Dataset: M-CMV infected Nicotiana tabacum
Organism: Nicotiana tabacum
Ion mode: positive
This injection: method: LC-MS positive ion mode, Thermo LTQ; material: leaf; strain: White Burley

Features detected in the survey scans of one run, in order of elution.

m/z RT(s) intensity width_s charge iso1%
569.7 211 4.6e4 2 1 29
331.3 211 2.5e4 4 - -
668.1 211 2.0e4 3 - -
580.5 211 1.6e4 2 - -
777.1 211 1.5e4 1 - -
581.3 211 1.5e4 2 - -
746.5 211 1.3e4 4 - -
779.1 211 1.2e4 3 1 39
305.2 212 3.8e4 3 - -
350.2 212 1.2e4 3 - -
344.3 213 3.3e4 2 1 29
453.5 213 1.9e4 2 - -
470.3 213 1.6e4 2 - -
485.4 214 4.2e4 2 - -
335.4 214 4.0e4 2 - -
468.2 214 2.7e4 2 - -
480.1 214 2.7e4 3 - -
216.2 214 2.2e4 3 - -
306.2 214 2.2e4 4 - -
652.5 214 1.5e4 2 - -
476.5 214 1.2e4 2 - -
523.4 214 1.6e4 3 1 43
290.2 214 1.1e4 3 - -
315.2 215 5.8e4 2 - -
839.3 215 3.9e4 2 1 52
347.3 215 1.7e4 5 - -
162.1 215 1.1e4 5 - -
512.3 215 2.2e4 2 1 29
355.3 215 1.8e4 2 - -
299.2 215 1.5e4 2 - -
294.2 215 1.4e4 2 - -
457.7 215 1.3e4 4 - -
494.3 215 1.1e4 2 - -
166.2 215 5.6e4 2 - -
377.4 215 4.9e4 1 - -
448.1 215 4.5e4 4 - -
613.2 215 2.9e4 2 - -
105.1 215 2.7e4 44 - -
475.5 215 2.4e4 4 - -
418.3 215 2.4e4 3 1 32
406.2 215 2.1e4 2 - -
442.5 215 1.4e4 3 - -
469.0 215 1.2e4 2 - -
447.1 216 6.0e4 3 - -
219.1 216 5.3e4 3 - -
595.1 216 4.5e4 3 1 54
580.2 216 3.2e4 1 1 60
220.2 216 3.0e4 3 - -
450.2 216 2.8e4 4 - -
338.3 216 2.7e4 3 - -
360.4 216 2.6e4 5 - -
579.3 216 2.4e4 3 - -
316.3 216 2.1e4 4 - -
336.3 216 1.8e4 2 - -
597.1 216 1.8e4 2 - -
471.3 216 1.7e4 3 - -
353.4 216 1.7e4 2 - -
271.3 216 1.6e4 4 - -
412.4 216 1.6e4 3 - -
440.4 216 1.5e4 7 - -
598.1 216 1.3e4 2 - -
277.2 216 1.2e4 1 - -
711.4 216 1.1e4 4 - -
253.2 216 1.0e4 7 - -
331.4 216 5.1e4 2 - -
381.5 216 3.6e4 3 - -
330.2 216 3.5e4 4 - -
165.1 216 3.2e4 13 - -
444.0 216 2.8e4 2 - -
332.4 216 2.7e4 3 - -
342.2 216 2.5e4 2 - -
387.6 216 2.2e4 5 - -
358.4 216 2.1e4 2 - -
221.1 216 2.0e4 2 - -
419.4 216 1.9e4 3 - -
359.1 216 1.9e4 2 - -
486.4 216 1.9e4 2 - -
758.6 216 1.8e4 2 - -
329.4 216 1.8e4 5 - -
211.2 216 1.8e4 5 - -
431.3 216 1.6e4 3 - -
714.6 216 1.6e4 5 - -
321.3 216 1.5e4 4 - -
502.6 216 1.4e4 3 - -
328.2 216 1.3e4 5 - -
467.8 216 1.3e4 4 - -
393.2 216 1.2e4 1 - -
871.9 216 1.1e4 3 - -
275.2 216 1.1e4 3 - -
867.6 216 1.1e4 3 - -
234.9 216 4.8e4 3 - -
415.2 216 4.7e4 2 - -
420.4 216 3.9e4 2 1 33
417.3 216 3.8e4 3 - -
337.3 216 3.8e4 2 - -
416.2 216 3.1e4 2 - -
516.3 216 2.4e4 3 - -
414.4 216 2.4e4 3 - -
228.0 216 2.0e4 2 - -
427.4 216 1.9e4 2 1 32
